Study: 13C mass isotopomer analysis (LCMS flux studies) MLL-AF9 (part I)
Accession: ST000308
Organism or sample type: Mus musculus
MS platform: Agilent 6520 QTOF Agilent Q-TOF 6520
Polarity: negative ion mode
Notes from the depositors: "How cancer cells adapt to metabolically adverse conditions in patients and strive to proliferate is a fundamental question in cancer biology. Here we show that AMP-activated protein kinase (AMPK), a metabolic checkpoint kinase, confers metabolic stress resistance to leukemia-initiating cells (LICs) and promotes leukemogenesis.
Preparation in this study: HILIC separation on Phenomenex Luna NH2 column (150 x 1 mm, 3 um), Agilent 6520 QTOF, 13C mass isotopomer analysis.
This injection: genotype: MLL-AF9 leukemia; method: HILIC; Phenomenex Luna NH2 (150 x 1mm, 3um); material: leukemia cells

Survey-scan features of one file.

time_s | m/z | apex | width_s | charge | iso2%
947 | 330.064 | 2.3e3 | 6 | - | -
948 | 327.039 | 3.8e3 | 8 | - | -
948 | 165.020 | 2.7e3 | 9 | - | -
948 | 669.100 | 2.5e3 | 9 | - | -
948 | 697.132 | 1.5e3 | 9 | - | -
948 | 432.928 | 1.2e3 | 10 | - | -
949 | 493.026 | 6.0e3 | 7 | 1 | 23
949 | 630.111 | 4.1e3 | 8 | 1 | -
949 | 263.008 | 1.8e3 | 9 | - | -
949 | 396.955 | 1.7e3 | 9 | - | -
949 | 707.031 | 1.5e3 | 6 | - | -
950 | 478.982 | 5.1e3 | 8 | 1 | 19
950 | 280.022 | 5.0e3 | 9 | 1 | -
950 | 692.073 | 3.6e3 | 6 | - | -
950 | 730.059 | 2.3e3 | 7 | - | -
950 | 731.068 | 1.8e3 | 10 | 1 | -
950 | 324.945 | 1.7e3 | 12 | - | -
950 | 192.983 | 1.5e3 | 12 | - | -
950 | 708.044 | 1.4e3 | 6 | - | -
951 | 516.054 | 4.5e3 | 7 | - | -
951 | 653.138 | 3.5e3 | 11 | 1 | -
951 | 150.978 | 2.7e3 | 8 | - | -
951 | 455.955 | 2.4e3 | 10 | - | -
951 | 350.069 | 2.4e3 | 10 | - | -
951 | 246.968 | 1.6e3 | 7 | - | -
951 | 753.083 | 1.5e3 | 8 | 1 | -
952 | 134.047 | 5.8e3 | 10 | - | -
952 | 502.010 | 5.1e3 | 8 | 1 | 16
952 | 715.100 | 5.0e3 | 8 | 1 | -
952 | 419.986 | 4.1e3 | 10 | 1 | 42
952 | 455.956 | 2.5e3 | 12 | - | -
952 | 1040.179 | 2.1e3 | 6 | - | -
952 | 150.980 | 2.0e3 | 10 | - | -
952 | 138.982 | 1.9e3 | 8 | - | -
952 | 767.044 | 1.5e3 | 8 | 1 | -
953 | 509.123 | 3.8e3 | 9 | 2 | -
953 | 1019.253 | 1.9e3 | 7 | 1 | -
953 | 457.952 | 1.7e3 | 12 | - | -
954 | 450.028 | 2.6e3 | 10 | - | -
955 | 728.341 | 2.5e3 | 10 | 2 | -
956 | 266.032 | 4.2e3 | 12 | - | -
957 | 259.016 | 1.6e3 | 6 | - | -
958 | 657.309 | 1.2e3 | 10 | 2 | -
959 | 948.400 | 4.2e3 | 9 | 1 | 22
959 | 668.789 | 3.6e3 | 8 | 2 | -
959 | 210.930 | 2.3e3 | 22 | - | -
959 | 665.299 | 1.5e3 | 12 | 1 | -
960 | 601.319 | 4.8e3 | 8 | 1 | -
960 | 521.109 | 2.6e3 | 19 | - | -
960 | 513.292 | 1.6e3 | 25 | - | -
960 | 444.236 | 1.2e3 | 51 | - | -
960 | 1104.546 | 1.2e3 | 9 | 1 | -
961 | 587.305 | 2.8e3 | 9 | - | -
961 | 331.101 | 1.8e3 | 16 | - | -
961 | 380.905 | 1.6e3 | 10 | - | -
961 | 205.033 | 1.5e3 | 6 | - | -
961 | 489.276 | 1.4e3 | 23 | - | -
961 | 326.033 | 1.3e3 | 11 | - | -
961 | 621.782 | 1.3e3 | 6 | 2 | -
962 | 232.924 | 4.4e3 | 11 | - | -
962 | 249.033 | 4.0e3 | 21 | - | -
962 | 345.088 | 3.5e3 | 18 | - | -
962 | 260.918 | 3.4e3 | 19 | - | -
962 | 146.865 | 2.8e3 | 21 | - | -
962 | 134.864 | 2.4e3 | 14 | - | -
962 | 327.030 | 2.2e3 | 16 | - | -
962 | 489.271 | 1.7e3 | 10 | - | -
962 | 573.293 | 1.6e3 | 9 | 1 | -
962 | 389.121 | 1.5e3 | 16 | - | -
962 | 120.011 | 1.3e3 | 11 | - | -
963 | 129.018 | 4.9e3 | 8 | - | -
963 | 519.108 | 4.1e3 | 17 | 1 | -
963 | 210.934 | 1.8e3 | 16 | - | -
963 | 670.227 | 1.8e3 | 16 | - | -
963 | 529.285 | 1.7e3 | 19 | - | -
963 | 390.125 | 1.3e3 | 12 | - | -
964 | 312.906 | 5.1e3 | 17 | - | -
964 | 208.933 | 4.7e3 | 22 | - | -
964 | 259.919 | 4.5e3 | 21 | - | -
964 | 607.797 | 3.8e3 | 9 | 2 | -
964 | 845.357 | 2.9e3 | 7 | 1 | 26
964 | 487.279 | 2.8e3 | 26 | - | -
964 | 422.166 | 2.3e3 | 6 | 2 | -
964 | 132.867 | 2.3e3 | 43 | - | -
964 | 251.037 | 2.1e3 | 7 | - | -
964 | 329.921 | 2.1e3 | 19 | - | -
964 | 823.387 | 1.9e3 | 10 | 3 | -
964 | 271.156 | 1.9e3 | 58 | - | -
964 | 515.278 | 1.9e3 | 26 | - | -
964 | 329.091 | 1.8e3 | 14 | - | -
964 | 195.031 | 1.7e3 | 35 | - | -
964 | 444.231 | 1.6e3 | 18 | - | -
964 | 559.270 | 1.5e3 | 9 | - | -
964 | 311.910 | 1.5e3 | 17 | - | -
964 | 635.246 | 1.3e3 | 64 | - | -
964 | 545.269 | 1.3e3 | 4 | - | -
965 | 608.052 | 5.4e3 | 8 | 2 | -
965 | 388.129 | 1.7e3 | 15 | - | -
965 | 497.694 | 1.6e3 | 7 | - | -
965 | 140.916 | 1.4e3 | 10 | - | -
966 | 816.381 | 2.9e3 | 10 | 1 | -
966 | 122.905 | 2.5e3 | 8 | - | -
966 | 470.254 | 2.3e3 | 36 | - | -
966 | 274.052 | 2.1e3 | 15 | - | -
966 | 336.896 | 2.1e3 | 21 | - | -
966 | 195.810 | 1.9e3 | 172 | - | -
966 | 818.060 | 1.7e3 | 8 | 3 | -
966 | 517.260 | 1.6e3 | 9 | - | -
966 | 507.213 | 1.4e3 | 8 | - | -
966 | 488.259 | 1.3e3 | 7 | - | -
967 | 276.930 | 3.7e3 | 21 | 1 | -
967 | 501.260 | 1.7e3 | 14 | - | -
967 | 423.092 | 1.5e3 | 10 | - | -
967 | 507.219 | 1.5e3 | 7 | - | -
967 | 812.404 | 1.4e3 | 12 | - | -
967 | 486.247 | 1.4e3 | 42 | - | -
967 | 399.052 | 1.3e3 | 21 | - | -
967 | 956.964 | 1.3e3 | 13 | - | -
968 | 604.068 | 5.5e3 | 8 | 1 | -
968 | 606.075 | 5.1e3 | 10 | 1 | -
968 | 314.904 | 2.3e3 | 8 | - | -
968 | 261.059 | 2.1e3 | 11 | - | -
968 | 1015.441 | 2.1e3 | 8 | 1 | -
968 | 248.042 | 1.7e3 | 18 | - | -
968 | 288.068 | 1.4e3 | 6 | - | -
968 | 472.245 | 1.3e3 | 41 | - | -
969 | 257.923 | 6.3e3 | 21 | - | -
969 | 955.421 | 1.8e3 | 9 | 1 | -
969 | 806.837 | 1.7e3 | 6 | 2 | -
969 | 380.906 | 1.7e3 | 6 | - | -
969 | 313.908 | 1.3e3 | 18 | - | -
970 | 308.076 | 2.7e3 | 9 | - | -
970 | 304.061 | 2.6e3 | 23 | - | -
970 | 717.313 | 2.1e3 | 10 | - | -
970 | 631.294 | 1.9e3 | 10 | - | -
970 | 444.135 | 1.7e3 | 7 | - | -
970 | 276.049 | 1.3e3 | 18 | - | -
971 | 649.095 | 5.5e3 | 8 | 1 | 21
971 | 821.376 | 4.1e3 | 9 | 1 | 29
971 | 732.342 | 2.4e3 | 9 | 1 | -
971 | 128.035 | 1.9e3 | 11 | - | -
972 | 272.088 | 5.4e3 | 12 | 1 | -
972 | 635.263 | 2.5e3 | 4 | - | -
972 | 554.123 | 2.1e3 | 8 | - | -
972 | 763.294 | 2.1e3 | 11 | 1 | -
972 | 143.045 | 1.4e3 | 12 | - | -
972 | 718.307 | 1.3e3 | 11 | - | -
973 | 232.923 | 4.9e3 | 9 | - | -
973 | 619.256 | 2.1e3 | 5 | - | -
973 | 132.867 | 2.1e3 | 44 | - | -
973 | 560.259 | 1.8e3 | 7 | - | -
973 | 286.912 | 1.6e3 | 32 | - | -
974 | 1157.480 | 3.5e3 | 6 | 1 | -
974 | 421.102 | 2.7e3 | 7 | - | -
974 | 578.237 | 2.5e3 | 8 | 2 | -
974 | 617.247 | 1.4e3 | 20 | - | -
975 | 559.066 | 2.2e3 | 29 | - | -
975 | 136.889 | 2.2e3 | 9 | - | -
975 | 456.164 | 1.5e3 | 6 | - | -
975 | 288.945 | 1.3e3 | 5 | - | -
976 | 194.905 | 1.7e3 | 5 | - | -
976 | 246.968 | 1.5e3 | 8 | - | -
976 | 324.947 | 1.3e3 | 9 | - | -
977 | 168.988 | 3.1e3 | 9 | - | -
977 | 332.905 | 2.0e3 | 15 | - | -
977 | 291.082 | 1.9e3 | 7 | - | -
977 | 984.439 | 1.9e3 | 9 | 1 | 31
977 | 291.029 | 1.8e3 | 28 | - | -
977 | 253.922 | 1.5e3 | 19 | - | -
977 | 408.877 | 1.5e3 | 12 | - | -
978 | 390.866 | 2.9e3 | 15 | - | -
978 | 313.893 | 1.8e3 | 17 | - | -
979 | 338.887 | 3.3e3 | 16 | - | -
979 | 372.856 | 3.2e3 | 13 | 1 | -
979 | 168.990 | 3.0e3 | 22 | - | -
979 | 255.232 | 2.7e3 | 198 | - | -
979 | 708.292 | 1.3e3 | 11 | 1 | -
979 | 206.870 | 1.2e3 | 31 | - | -
980 | 392.857 | 4.0e3 | 13 | - | -
980 | 454.814 | 2.7e3 | 11 | - | -
980 | 326.936 | 1.7e3 | 11 | - | -
980 | 494.784 | 1.6e3 | 9 | - | -
981 | 356.839 | 6.2e3 | 11 | - | -
981 | 235.913 | 2.9e3 | 20 | - | -
981 | 175.946 | 2.4e3 | 22 | - | -
981 | 237.902 | 2.2e3 | 11 | - | -
981 | 297.869 | 2.0e3 | 12 | - | -
981 | 450.834 | 1.8e3 | 16 | - | -
981 | 158.925 | 1.8e3 | 16 | - | -
981 | 428.852 | 1.6e3 | 12 | - | -
981 | 574.749 | 1.2e3 | 11 | - | -
982 | 156.934 | 5.3e3 | 20 | - | -
982 | 263.004 | 5.0e3 | 25 | - | -
982 | 514.781 | 2.6e3 | 8 | - | -
982 | 157.122 | 2.2e3 | 51 | - | -
982 | 78.959 | 2.0e3 | 19 | - | -
982 | 298.868 | 1.9e3 | 12 | - | -
982 | 512.792 | 1.8e3 | 11 | - | -
982 | 278.859 | 1.7e3 | 11 | - | -
982 | 238.903 | 1.7e3 | 11 | - | -
